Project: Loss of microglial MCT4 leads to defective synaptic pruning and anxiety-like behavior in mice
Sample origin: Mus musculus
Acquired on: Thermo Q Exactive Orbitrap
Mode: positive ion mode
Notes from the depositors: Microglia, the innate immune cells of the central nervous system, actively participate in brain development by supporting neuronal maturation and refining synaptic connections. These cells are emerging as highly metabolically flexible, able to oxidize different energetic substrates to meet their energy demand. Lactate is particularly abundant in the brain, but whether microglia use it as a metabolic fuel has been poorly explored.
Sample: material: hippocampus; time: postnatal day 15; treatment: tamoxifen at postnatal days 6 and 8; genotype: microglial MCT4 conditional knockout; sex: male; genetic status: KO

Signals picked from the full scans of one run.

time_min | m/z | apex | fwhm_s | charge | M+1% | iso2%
0.71 | 214.995 | 1.8e5 | 1 | - | - | -
0.71 | 215.139 | 1.7e5 | 2 | - | - | -
0.71 | 122.097 | 1.5e5 | 2 | - | - | -
0.71 | 73.065 | 1.2e5 | 2 | - | - | -
0.71 | 236.977 | 2.8e5 | 2 | - | - | -
0.71 | 373.086 | 2.3e5 | 2 | - | - | -
0.71 | 389.050 | 2.3e5 | 3 | - | - | -
0.71 | 369.962 | 2.3e5 | 4 | - | - | -
0.71 | 153.066 | 2.3e5 | 2 | - | - | -
0.71 | 224.077 | 1.7e5 | 3 | - | - | -
0.71 | 352.055 | 1.7e5 | 2 | - | - | -
0.71 | 301.996 | 1.5e5 | 4 | - | - | -
0.71 | 223.964 | 1.5e5 | 6 | - | - | -
0.71 | 128.510 | 1.4e5 | 5 | - | - | -
0.71 | 212.053 | 1.3e5 | 3 | - | - | -
0.71 | 377.028 | 1.3e5 | 3 | - | - | -
0.71 | 243.027 | 1.2e5 | 6 | - | - | -
0.71 | 191.018 | 1.2e5 | 1 | - | - | -
0.72 | 177.523 | 6.0e5 | 3 | - | - | -
0.72 | 265.951 | 5.1e5 | 3 | - | - | -
0.72 | 235.993 | 4.5e5 | 2 | - | - | -
0.72 | 284.134 | 3.8e5 | 2 | - | - | -
0.72 | 354.990 | 2.6e5 | 2 | - | - | -
0.72 | 253.008 | 2.5e5 | 5 | - | - | -
0.72 | 113.000 | 2.3e5 | 3 | - | - | -
0.72 | 370.994 | 1.7e5 | 2 | - | - | -
0.72 | 90.009 | 1.7e5 | 4 | - | - | -
0.72 | 312.963 | 1.6e5 | 4 | - | - | -
0.72 | 318.945 | 1.5e5 | 2 | - | - | -
0.72 | 302.019 | 1.4e5 | 3 | - | - | -
0.72 | 339.057 | 1.2e5 | 2 | - | - | -
0.72 | 255.029 | 7.1e5 | 5 | - | - | -
0.72 | 213.983 | 6.8e5 | 3 | - | - | -
0.72 | 88.076 | 5.6e5 | 13 | - | - | -
0.72 | 212.144 | 4.8e5 | 73 | 1 | 18 | -
0.72 | 306.978 | 3.0e5 | 2 | - | - | -
0.72 | 229.907 | 2.7e5 | 3 | - | - | -
0.72 | 283.019 | 2.7e5 | 4 | - | - | -
0.72 | 170.961 | 2.7e5 | 3 | - | - | -
0.72 | 367.150 | 2.5e5 | 2 | - | - | -
0.72 | 347.025 | 2.4e5 | 7 | - | - | -
0.72 | 163.956 | 2.4e5 | 3 | - | - | -
0.72 | 215.980 | 2.3e5 | 2 | - | - | -
0.72 | 221.004 | 2.3e5 | 3 | - | - | -
0.72 | 261.037 | 2.2e5 | 5 | - | - | -
0.72 | 242.525 | 2.0e5 | 4 | - | - | -
0.72 | 144.029 | 1.9e5 | 2 | - | - | -
0.72 | 120.966 | 1.7e5 | 4 | - | - | -
0.72 | 140.523 | 1.4e5 | 3 | - | - | -
0.72 | 349.934 | 1.4e5 | 5 | - | - | -
0.72 | 236.972 | 1.4e5 | 4 | - | - | -
0.72 | 119.001 | 1.3e5 | 40 | - | - | -
0.72 | 287.933 | 1.0e5 | 2 | - | - | -
0.72 | 156.984 | 9.6e4 | 3 | - | - | -
0.73 | 327.952 | 4.0e5 | 6 | - | - | -
0.73 | 97.969 | 2.3e5 | 15 | - | - | -
0.73 | 368.979 | 1.7e5 | 5 | - | - | -
0.73 | 110.016 | 1.6e5 | 3 | - | - | -
0.73 | 311.979 | 1.5e5 | 10 | - | - | -
0.73 | 153.034 | 1.5e5 | 4 | - | - | -
0.73 | 166.027 | 1.0e5 | 4 | - | - | -
0.73 | 118.979 | 1.1e5 | 4 | - | - | -
0.74 | 290.045 | 7.3e4 | 1 | - | - | -
0.75 | 95.031 | 1.6e5 | 7 | - | - | -
0.75 | 176.499 | 1.0e5 | 3 | - | - | -
0.75 | 183.986 | 8.1e4 | 6 | - | - | -
0.75 | 134.040 | 6.3e5 | 5 | - | - | -
0.75 | 177.958 | 3.8e5 | 8 | - | - | -
0.75 | 130.509 | 2.9e5 | 6 | - | - | -
0.75 | 291.907 | 2.7e5 | 6 | - | - | -
0.75 | 160.006 | 2.6e5 | 4 | - | - | -
0.75 | 123.060 | 2.4e5 | 7 | - | - | -
0.75 | 225.956 | 2.3e5 | 5 | - | - | -
0.75 | 90.009 | 2.2e5 | 2 | - | - | -
0.75 | 106.023 | 1.9e5 | 3 | - | - | -
0.75 | 209.984 | 1.8e5 | 5 | - | - | -
0.75 | 168.017 | 1.8e5 | 4 | - | - | -
0.75 | 193.029 | 1.6e5 | 4 | - | - | -
0.75 | 177.534 | 1.4e5 | 4 | - | - | -
0.75 | 162.034 | 1.3e5 | 5 | - | - | -
0.75 | 154.984 | 1.2e5 | 7 | - | - | -
0.75 | 332.934 | 1.2e5 | 4 | - | - | -
0.75 | 122.974 | 1.1e5 | 10 | - | - | -
0.75 | 202.485 | 1.0e5 | 5 | - | - | -
0.75 | 205.029 | 7.2e4 | 2 | - | - | -
0.75 | 252.944 | 7.1e4 | 6 | - | - | -
0.75 | 137.000 | 7.0e4 | 1 | - | - | -
0.75 | 136.990 | 6.6e4 | 3 | - | - | -
0.75 | 210.471 | 6.6e4 | 2 | - | - | -
0.75 | 184.003 | 5.6e4 | 2 | - | - | -
0.76 | 158.013 | 3.4e5 | 5 | - | - | -
0.76 | 142.948 | 3.1e5 | 5 | - | - | -
0.76 | 130.018 | 2.3e5 | 5 | - | - | -
0.76 | 208.040 | 1.9e5 | 5 | - | - | -
0.76 | 110.016 | 1.5e5 | 7 | - | - | -
0.76 | 140.996 | 1.3e5 | 5 | - | - | -
0.76 | 171.006 | 1.2e5 | 7 | - | - | -
0.76 | 102.030 | 1.1e5 | 7 | - | - | -
0.76 | 283.962 | 1.1e5 | 8 | - | - | -
0.76 | 212.012 | 9.1e4 | 3 | - | - | -
